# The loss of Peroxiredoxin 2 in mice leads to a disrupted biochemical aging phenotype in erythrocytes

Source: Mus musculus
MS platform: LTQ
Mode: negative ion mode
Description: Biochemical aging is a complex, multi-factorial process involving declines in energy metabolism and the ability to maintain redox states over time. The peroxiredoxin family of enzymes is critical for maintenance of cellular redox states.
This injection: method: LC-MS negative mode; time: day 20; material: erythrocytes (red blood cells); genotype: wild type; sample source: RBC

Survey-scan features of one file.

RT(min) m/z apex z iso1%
6.29 111.3 9.0e3 - -
6.29 263.2 3.0e3 - -
6.29 471.3 2.8e3 - -
6.29 412.4 2.6e3 - -
6.30 242.4 1.1e4 - -
6.30 196.1 5.3e3 - -
6.30 373.9 4.9e3 - -
6.30 392.8 4.2e3 - -
6.30 468.7 1.7e3 - -
6.30 596.2 1.4e3 - -
6.30 326.3 4.7e3 - -
6.30 386.7 4.3e3 - -
6.30 491.1 2.4e3 - -
6.30 476.8 1.8e3 - -
6.31 251.0 8.2e3 - -
6.31 328.4 7.9e3 - -
6.31 356.7 7.5e3 - -
6.31 440.5 5.6e3 - -
6.31 272.3 4.2e3 - -
6.31 413.2 3.8e3 - -
6.31 350.5 3.3e3 - -
6.31 436.8 3.0e3 - -
6.31 360.3 2.9e3 - -
6.31 546.4 2.6e3 - -
6.31 484.3 2.5e3 - -
6.31 376.8 2.3e3 - -
6.31 294.2 2.2e3 - -
6.31 501.6 1.8e3 - -
6.32 312.5 6.0e3 - -
6.32 275.1 4.3e3 - -
6.32 370.9 3.8e3 - -
6.32 385.7 3.5e3 - -
6.32 287.3 3.0e3 - -
6.32 395.1 2.8e3 - -
6.32 323.4 2.4e3 - -
6.32 515.8 2.2e3 - -
6.32 408.3 1.8e3 - -
6.32 560.8 1.8e3 - -
6.32 606.3 1.6e3 - -
6.32 590.9 1.5e3 - -
